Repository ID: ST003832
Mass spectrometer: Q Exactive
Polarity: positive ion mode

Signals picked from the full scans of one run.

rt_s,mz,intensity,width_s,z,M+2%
54,182.190,8.3e4,71,-,-
55,130.159,2.9e5,14,-,-
66,83.060,3.7e5,8,-,-
68,122.097,3.4e5,8,-,-
72,144.982,4.2e5,36,-,-
85,909.545,1.0e5,9,-,-
86,840.573,4.1e5,15,1,23
86,887.563,4.1e5,14,1,-
86,577.519,2.6e5,9,1,-
86,87.622,2.1e5,5,-,-
86,885.546,2.0e5,12,1,-
86,339.289,1.9e5,6,-,-
86,603.535,1.7e5,15,1,-
86,749.529,1.6e5,23,-,-
86,884.544,1.3e5,11,-,-
86,864.574,1.3e5,27,1,-
86,383.217,7.5e4,6,-,-
88,836.544,4.7e5,14,1,-
88,762.528,4.5e5,20,1,-
88,812.544,4.2e5,9,1,-
88,886.403,4.2e5,12,1,-
88,902.575,3.8e5,15,1,-
88,882.602,2.9e5,11,-,-
88,814.559,2.9e5,14,1,-
88,776.553,2.4e5,14,1,-
88,605.550,2.4e5,11,-,-
88,629.549,2.3e5,14,1,-
88,625.518,1.9e5,15,-,-
88,84.395,1.7e5,12,-,-
88,943.419,1.6e5,9,-,-
88,722.510,1.2e5,24,-,-
88,384.582,1.2e5,11,3,-
88,927.426,1.0e5,9,-,-
88,932.621,9.9e4,8,-,-
88,599.504,8.2e4,6,-,-
88,100.509,7.6e4,6,-,-
89,778.573,3.6e5,21,1,-
89,351.243,3.0e5,18,-,-
89,663.453,2.9e5,12,-,-
89,538.520,2.7e5,21,1,-
89,87.397,2.6e5,6,-,-
89,294.861,2.2e5,9,-,-
89,654.331,2.1e5,9,-,-
89,674.286,1.7e5,14,-,-
89,684.202,1.7e5,14,-,-
89,554.176,1.6e5,18,-,-
89,84.283,1.3e5,39,-,-
89,686.199,1.3e5,11,-,-
89,852.555,1.2e5,14,-,-
89,629.194,1.1e5,14,-,-
89,888.645,1.0e5,14,-,-
89,765.525,1.0e5,21,-,-
89,758.221,9.6e4,12,-,-
89,774.540,9.3e4,8,-,-
89,83.617,8.0e4,50,-,-
89,863.564,7.5e4,11,-,-
89,848.613,6.6e4,12,-,-
91,822.635,4.4e5,23,1,-
91,742.574,4.0e5,18,1,-
91,87.734,3.6e5,8,-,-
91,818.604,3.6e5,18,-,-
91,864.644,3.3e5,20,1,-
91,748.524,2.5e5,17,-,-
91,799.602,2.5e5,21,-,-
91,824.614,2.4e5,21,1,-
91,526.362,2.4e5,8,-,-
91,88.512,2.3e5,15,-,-
91,92.508,2.3e5,12,-,-
91,884.613,1.8e5,20,-,-
91,881.589,1.8e5,20,-,-
91,820.584,1.7e5,14,-,-
91,702.212,1.6e5,11,-,-
91,821.587,1.5e5,8,-,-
91,92.956,1.5e5,18,-,-
91,828.552,1.5e5,11,1,-
91,690.507,1.4e5,24,-,-
91,520.509,1.4e5,26,-,-
91,82.951,1.4e5,8,-,-
91,518.369,1.3e5,11,-,-
91,90.514,1.3e5,18,-,-
91,764.558,1.2e5,18,-,-
91,890.661,1.2e5,20,-,-
91,876.558,1.2e5,26,-,-
91,92.844,9.4e4,14,-,-
91,798.562,9.3e4,9,-,-
91,87.839,9.0e4,15,-,-
91,826.594,8.3e4,18,-,-
91,928.590,8.2e4,15,-,-
91,82.727,7.8e4,18,-,-
91,85.170,7.4e4,12,-,-
91,95.175,6.5e4,6,-,-
92,87.175,4.3e5,15,-,-
92,740.522,4.1e5,24,1,-
92,90.177,4.0e5,18,-,-
92,690.542,3.9e5,20,1,-
92,89.953,3.8e5,9,-,-
92,84.396,3.8e5,14,-,-
92,720.551,3.7e5,20,-,-
92,780.588,3.3e5,51,1,-
92,441.788,3.2e5,12,2,-
